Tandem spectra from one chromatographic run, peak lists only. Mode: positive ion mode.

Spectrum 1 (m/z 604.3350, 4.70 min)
133.085|3 / 134.091|1 / 144.077|6 / 166.089|4 / 175.099|1 / 177.111|5 / 188.104|1 / 199.094|1 / 221.139|1 / 306.155|1 / 375.205|1 / 525.274|1 / 601.323|4 / 601.825|3 / 604.337|100

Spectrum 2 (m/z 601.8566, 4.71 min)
124.081|19 / 133.085|74 / 144.077|100 / 166.088|59 / 177.111|98 / 188.101|33 / 210.110|12 / 221.138|27 / 243.116|15 / 262.131|13 / 437.241|12 / 525.284|15

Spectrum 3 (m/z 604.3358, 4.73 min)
133.085|7 / 144.077|5 / 146.091|2 / 177.110|5 / 601.332|3 / 604.337|100

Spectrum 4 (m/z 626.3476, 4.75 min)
133.085|5 / 144.078|4 / 166.088|3 / 177.110|5 / 188.102|2 / 210.114|2 / 221.141|2 / 567.289|2 / 623.344|2 / 623.841|2 / 624.311|3 / 626.347|100

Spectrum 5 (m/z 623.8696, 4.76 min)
133.085|100 / 134.091|17 / 144.077|70 / 155.098|17 / 166.088|48 / 175.098|26 / 177.112|71 / 188.101|28 / 221.137|18 / 287.148|14

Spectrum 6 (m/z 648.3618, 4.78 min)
133.087|8 / 144.077|5 / 166.087|4 / 177.111|5 / 178.115|1 / 188.102|2 / 210.114|2 / 221.137|4 / 232.126|1 / 287.147|1 / 479.264|1 / 523.273|1 / 613.338|1 / 644.504|1 / 645.352|4 / 645.852|3 / 646.356|2 / 646.859|1 / 648.361|100

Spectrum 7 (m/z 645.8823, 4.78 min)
131.071|9 / 133.086|82 / 144.077|57 / 166.090|42 / 177.111|100 / 188.102|32 / 210.115|12 / 221.138|33 / 375.201|13 / 614.323|10

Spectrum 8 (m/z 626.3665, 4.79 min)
133.086|100 / 144.076|29 / 155.097|37 / 177.108|40 / 623.333|19

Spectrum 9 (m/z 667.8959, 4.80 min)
102.068|19 / 124.076|13 / 133.087|78 / 134.090|15 / 144.077|100 / 146.093|18 / 155.097|15 / 166.090|74 / 175.099|19 / 177.112|96 / 188.102|48 / 210.113|20 / 221.139|35 / 232.132|13 / 277.102|13 / 375.201|14 / 393.191|13 / 479.250|13 / 507.278|13

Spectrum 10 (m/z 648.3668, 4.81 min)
102.068|4 / 122.059|5 / 124.080|3 / 133.086|19 / 146.093|4 / 155.102|8 / 166.090|4 / 177.114|12 / 188.099|4 / 221.137|4 / 645.863|5 / 648.362|100

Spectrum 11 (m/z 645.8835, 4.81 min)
102.066|29 / 124.080|42 / 133.085|100 / 144.077|58 / 146.094|28 / 155.099|23 / 166.089|76 / 177.112|100 / 188.101|28 / 221.139|68 / 375.185|22

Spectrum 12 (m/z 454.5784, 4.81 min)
133.085|50 / 140.031|26 / 144.077|41 / 161.042|16 / 161.063|17 / 163.027|35 / 166.088|21 / 174.065|16 / 177.111|45 / 178.121|14 / 189.045|21 / 207.052|19 / 210.117|15 / 218.100|34 / 221.136|14 / 233.070|43 / 240.110|18 / 243.122|23 / 251.043|23 / 259.087|17 / 262.125|14 / 277.098|22 / 278.101|14 / 409.177|15 / 452.910|100

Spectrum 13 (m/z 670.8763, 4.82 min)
133.086|13 / 144.077|8 / 166.090|6 / 177.110|5 / 178.114|2 / 188.101|5 / 221.138|3 / 419.223|2 / 667.375|4 / 667.874|3 / 670.876|100

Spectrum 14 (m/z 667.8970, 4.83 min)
131.071|20 / 133.086|100 / 144.077|84 / 155.098|17 / 166.089|73 / 177.112|59 / 188.103|20 / 210.114|25 / 221.135|16 / 243.116|16 / 481.240|17

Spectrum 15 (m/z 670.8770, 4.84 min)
124.078|8 / 133.085|17 / 144.076|7 / 155.098|5 / 166.092|5 / 177.111|12 / 188.101|5 / 667.370|5 / 670.877|100

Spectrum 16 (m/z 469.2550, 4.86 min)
133.087|38 / 139.040|19 / 144.075|36 / 166.089|10 / 177.111|14 / 188.105|10 / 189.041|17 / 196.087|17 / 207.011|11 / 207.055|11 / 218.099|12 / 221.135|14 / 233.069|28 / 240.115|24 / 277.095|13 / 303.103|11 / 463.251|14 / 467.250|60 / 469.254|100

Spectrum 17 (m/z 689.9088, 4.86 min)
133.085|100 / 144.076|95 / 155.097|28 / 166.089|60 / 177.110|75 / 178.120|17 / 188.102|37 / 210.117|27 / 221.135|38 / 232.127|18 / 254.143|26 / 525.292|21 / 683.397|19

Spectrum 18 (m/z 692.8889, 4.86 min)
133.086|19 / 144.077|16 / 166.091|11 / 177.113|8 / 188.102|8 / 210.116|4 / 221.138|10 / 232.127|4 / 689.378|9 / 689.878|7 / 690.374|4 / 692.888|100

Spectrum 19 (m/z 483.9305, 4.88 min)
133.085|28 / 139.032|9 / 144.077|31 / 161.045|9 / 166.088|13 / 174.071|12 / 177.113|30 / 188.102|11 / 189.042|10 / 218.097|9 / 221.139|12 / 232.131|14 / 233.068|22 / 251.075|17 / 277.097|14 / 321.119|10 / 435.221|9 / 481.266|10 / 481.926|51 / 482.260|48 / 483.929|100

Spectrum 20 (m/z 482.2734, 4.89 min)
133.085|100 / 139.049|41 / 144.077|59 / 145.018|25 / 166.089|83 / 177.111|84 / 189.043|33 / 196.089|34 / 218.098|26 / 221.133|47 / 233.070|86 / 251.083|25 / 277.096|29 / 437.226|23

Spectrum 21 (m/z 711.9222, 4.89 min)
122.062|20 / 124.078|16 / 131.073|14 / 133.086|100 / 144.077|70 / 166.089|47 / 177.112|67 / 188.101|29 / 199.124|12 / 221.138|24 / 254.144|15

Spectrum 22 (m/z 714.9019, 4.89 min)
133.087|13 / 144.076|12 / 155.095|4 / 166.091|15 / 177.116|5 / 188.098|10 / 210.117|4 / 221.139|5 / 657.356|4 / 711.906|7 / 714.902|100

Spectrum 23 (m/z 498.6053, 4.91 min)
111.042|8 / 133.085|19 / 139.032|8 / 144.077|24 / 145.014|7 / 161.044|7 / 166.090|15 / 177.112|22 / 188.102|12 / 189.045|12 / 199.090|7 / 210.113|7 / 218.100|7 / 233.068|13 / 240.110|8 / 277.096|8 / 481.921|11 / 482.265|8 / 496.601|65 / 496.933|52 / 498.607|100

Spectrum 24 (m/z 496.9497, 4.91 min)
133.087|100 / 140.033|22 / 144.077|92 / 166.091|86 / 177.113|99 / 188.105|31 / 196.084|29 / 199.092|22 / 207.054|24 / 221.138|23 / 233.069|54 / 240.109|23 / 251.081|31 / 419.224|25 / 481.265|23 / 482.261|34

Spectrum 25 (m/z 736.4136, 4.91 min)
122.064|2 / 133.086|10 / 134.092|2 / 144.076|6 / 166.089|6 / 177.112|6 / 188.102|4 / 221.132|2 / 254.136|2 / 419.215|2 / 733.413|4 / 733.911|4 / 736.414|100

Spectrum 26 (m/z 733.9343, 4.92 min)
122.064|14 / 131.071|15 / 133.086|84 / 134.089|23 / 144.075|100 / 166.089|54 / 177.113|70 / 188.102|22 / 221.138|25 / 232.124|13 / 243.150|12

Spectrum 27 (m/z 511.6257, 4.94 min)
133.086|100 / 139.033|30 / 144.077|82 / 152.058|21 / 166.090|48 / 174.071|17 / 177.112|81 / 188.103|26 / 189.044|21 / 196.086|17 / 210.115|23 / 218.098|18 / 221.138|17 / 233.069|24 / 251.080|20 / 277.098|19 / 375.205|18

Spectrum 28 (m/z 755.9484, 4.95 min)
122.066|22 / 133.085|73 / 134.088|26 / 144.076|100 / 166.090|77 / 177.111|76 / 188.103|35 / 210.113|48 / 221.135|33 / 309.203|22 / 747.446|20

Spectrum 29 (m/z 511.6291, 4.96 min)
102.068|29 / 124.080|29 / 133.086|100 / 134.093|11 / 144.076|47 / 146.093|17 / 155.104|8 / 161.046|10 / 166.090|26 / 177.112|63 / 188.103|19 / 196.085|13 / 210.116|9 / 218.101|11 / 221.136|12 / 287.147|12 / 349.178|9 / 437.240|16 / 481.265|9 / 482.262|9

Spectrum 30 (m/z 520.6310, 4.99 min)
102.068|45 / 111.071|7 / 115.075|6 / 124.080|18 / 133.087|100 / 134.090|6 / 137.061|10 / 140.030|7 / 144.075|23 / 146.094|15 / 148.035|9 / 152.061|15 / 155.099|10 / 166.088|25 / 168.108|10 / 174.073|9 / 175.091|14 / 177.112|46 / 188.100|15 / 218.097|8 / 221.138|13 / 240.112|12 / 375.198|8 / 394.194|6 / 437.225|7

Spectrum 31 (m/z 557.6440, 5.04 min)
102.068|17 / 124.078|20 / 133.086|70 / 134.087|6 / 139.032|11 / 144.076|45 / 146.092|18 / 155.097|13 / 166.089|22 / 175.094|8 / 177.112|44 / 188.103|10 / 210.115|8 / 221.137|10 / 331.170|6 / 349.185|7 / 391.194|7 / 393.207|12 / 419.220|8 / 435.219|9 / 481.262|7 / 525.286|8 / 555.298|33 / 555.635|28 / 555.971|23 / 557.640|100

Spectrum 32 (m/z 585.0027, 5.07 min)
124.080|14 / 133.085|100 / 139.031|21 / 144.076|98 / 166.089|86 / 177.112|98 / 188.104|39 / 210.117|25 / 221.138|22 / 232.127|18 / 239.146|13 / 254.139|17 / 265.165|14 / 277.097|13 / 419.225|13 / 569.313|16

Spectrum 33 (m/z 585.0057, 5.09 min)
102.067|22 / 124.081|18 / 133.085|100 / 134.088|10 / 144.076|54 / 146.092|18 / 155.097|15 / 166.089|46 / 168.108|11 / 177.112|80 / 188.104|36 / 199.094|10 / 210.116|14 / 221.138|33 / 232.127|13 / 331.171|10 / 349.184|14 / 393.207|12 / 437.236|11 / 525.286|16 / 569.313|11

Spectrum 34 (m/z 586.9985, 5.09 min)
89.063|7 / 102.067|11 / 124.080|17 / 133.086|75 / 134.089|10 / 144.076|33 / 146.091|9 / 166.089|27 / 177.112|58 / 188.103|8 / 199.098|7 / 210.114|9 / 221.139|10 / 232.128|8 / 393.211|8 / 437.232|9 / 481.265|10 / 525.282|7 / 569.313|11 / 570.310|6 / 584.651|20 / 584.989|21 / 585.320|25 / 586.992|100

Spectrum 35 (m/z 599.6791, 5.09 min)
133.086|100 / 144.077|99 / 161.045|15 / 166.090|74 / 174.074|15 / 177.112|91 / 188.101|45 / 210.114|20 / 221.137|25 / 232.129|17 / 265.164|16 / 481.263|13

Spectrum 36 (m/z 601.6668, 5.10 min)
133.087|25 / 134.089|5 / 144.076|26 / 162.043|3 / 166.088|12 / 177.112|25 / 188.104|9 / 221.138|8 / 232.126|4 / 233.068|4 / 254.143|5 / 349.180|4 / 375.195|4 / 508.275|3 / 599.329|20 / 599.664|29 / 599.997|13 / 601.669|100

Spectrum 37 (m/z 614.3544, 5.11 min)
133.087|71 / 144.076|100 / 166.089|67 / 177.111|69 / 188.102|31 / 210.114|17 / 221.138|21 / 232.126|24 / 243.121|15 / 277.095|15 / 525.289|18

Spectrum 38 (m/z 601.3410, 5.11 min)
102.067|13 / 124.079|10 / 133.086|51 / 144.076|30 / 146.092|9 / 166.089|24 / 175.096|6 / 177.112|51 / 178.116|8 / 188.103|20 / 210.116|8 / 221.137|13 / 331.168|7 / 375.197|5 / 393.209|6 / 481.263|6 / 569.321|6 / 599.331|26 / 599.663|21 / 601.335|100

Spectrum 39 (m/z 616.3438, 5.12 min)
133.086|24 / 144.076|24 / 166.089|15 / 177.112|25 / 178.116|4 / 188.101|13 / 210.116|7 / 221.138|7 / 232.129|5 / 287.146|5 / 614.002|13 / 614.336|26 / 614.667|13 / 616.343|100

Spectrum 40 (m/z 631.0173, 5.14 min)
113.060|3 / 133.086|22 / 134.091|3 / 139.032|4 / 144.076|22 / 166.089|16 / 177.112|16 / 178.115|3 / 188.103|8 / 191.767|3 / 210.115|5 / 221.138|5 / 232.129|4 / 254.142|4 / 265.165|3 / 393.211|3 / 613.332|3 / 628.673|15 / 629.013|14 / 629.353|9 / 631.020|100

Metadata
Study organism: Homo sapiens
Instrument: maXis
Health: asthma
Material: child mattress dust
Project: Mattress Dust
Tags: asthma
